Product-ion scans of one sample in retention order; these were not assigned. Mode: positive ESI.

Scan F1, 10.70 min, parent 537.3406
mz,intensity
537.3386,999
299.3084,41
282.2799,174
281.2916,59
216.9230,58
90.9745,43

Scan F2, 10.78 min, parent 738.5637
mz,intensity
738.5647,999
736.5583,13
721.5549,15
720.5451,22
703.5149,14
702.5125,28
701.5051,77
679.5296,22
675.5044,14
663.5396,16
454.2902,34
226.9454,23
216.9253,22
80.9465,14

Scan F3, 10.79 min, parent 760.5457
mz,intensity
760.5461,999
758.4844,60
757.4731,176
703.5174,27
702.5183,76
701.5082,187
477.2816,27
476.2783,97
419.2552,30
216.9240,33
158.9635,29
80.9458,18

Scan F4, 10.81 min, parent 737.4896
mz,intensity
735.5118,62
703.5120,131
702.5154,648
701.5092,999
680.5355,105
679.5211,252
677.4973,93
676.4957,210
675.4969,207
419.2553,147
226.9520,58
216.9215,84
158.9642,74
80.9459,113

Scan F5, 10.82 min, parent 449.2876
mz,intensity
449.2865,999
187.0360,50

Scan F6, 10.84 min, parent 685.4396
mz,intensity
685.4361,999
226.9487,57
218.9192,20
216.9217,57
158.9660,18

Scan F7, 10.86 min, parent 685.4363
mz,intensity
685.4354,999

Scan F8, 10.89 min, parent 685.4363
mz,intensity
685.4360,999

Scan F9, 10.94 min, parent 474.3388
mz,intensity
474.3409,999
471.3298,32
209.0482,44
208.0414,154
90.9773,31

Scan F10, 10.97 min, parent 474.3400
mz,intensity
474.3394,999
471.3308,36
210.0392,20
209.0477,93
208.0420,193
184.8898,19
158.9643,16
117.9584,16
90.9738,25
80.9478,43

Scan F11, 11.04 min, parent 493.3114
mz,intensity
493.3134,999
491.3033,59
184.8879,46
158.9632,71
90.9751,39

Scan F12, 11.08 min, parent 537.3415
mz,intensity
537.3389,999
299.3085,32
283.2838,42
282.2793,136
281.2908,55
218.9160,37
208.8896,47
206.8941,32
158.9608,61
80.9476,74

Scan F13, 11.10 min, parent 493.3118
mz,intensity
493.3142,999
158.9620,78
132.9862,37
90.9769,65

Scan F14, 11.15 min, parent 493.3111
mz,intensity
493.3112,999
158.9640,83
90.9754,40

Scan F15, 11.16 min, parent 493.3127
mz,intensity
493.3121,999
336.8120,46
226.9498,45
218.9153,55
184.8862,62
162.0489,44
158.9624,42
90.9751,151
82.9447,49

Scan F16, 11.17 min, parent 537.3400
mz,intensity
537.3373,999
534.4927,33
499.2820,31
365.1740,32
282.2763,160
281.2914,52
216.9229,58
208.8925,32
80.9470,38

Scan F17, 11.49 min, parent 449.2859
mz,intensity
449.2881,999
447.2814,60
185.8944,50
156.0745,51
90.9764,125
80.9486,74

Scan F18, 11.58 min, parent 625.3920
mz,intensity
625.3942,502
623.0290,194
622.0272,999
540.0087,111
226.9491,68
216.9220,57
158.9652,67

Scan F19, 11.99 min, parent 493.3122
mz,intensity
493.3137,999
184.8891,46
90.9757,122

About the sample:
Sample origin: Homo sapiens
MS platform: maXis
Preparation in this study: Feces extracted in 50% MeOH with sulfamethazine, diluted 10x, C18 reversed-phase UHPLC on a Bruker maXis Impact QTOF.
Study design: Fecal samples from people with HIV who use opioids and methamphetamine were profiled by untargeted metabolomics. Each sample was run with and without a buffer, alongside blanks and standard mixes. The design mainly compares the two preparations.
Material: feces
Treatment: no buffer
Method: C18 RP-UHPLC, Bruker maXis Impact
Clinical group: HIV infection with opioid and methamphetamine addiction
Extract: 50% methanol
Dataset: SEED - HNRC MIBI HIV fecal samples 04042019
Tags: CMI, SEED, HIV, fecal, Human
Accession: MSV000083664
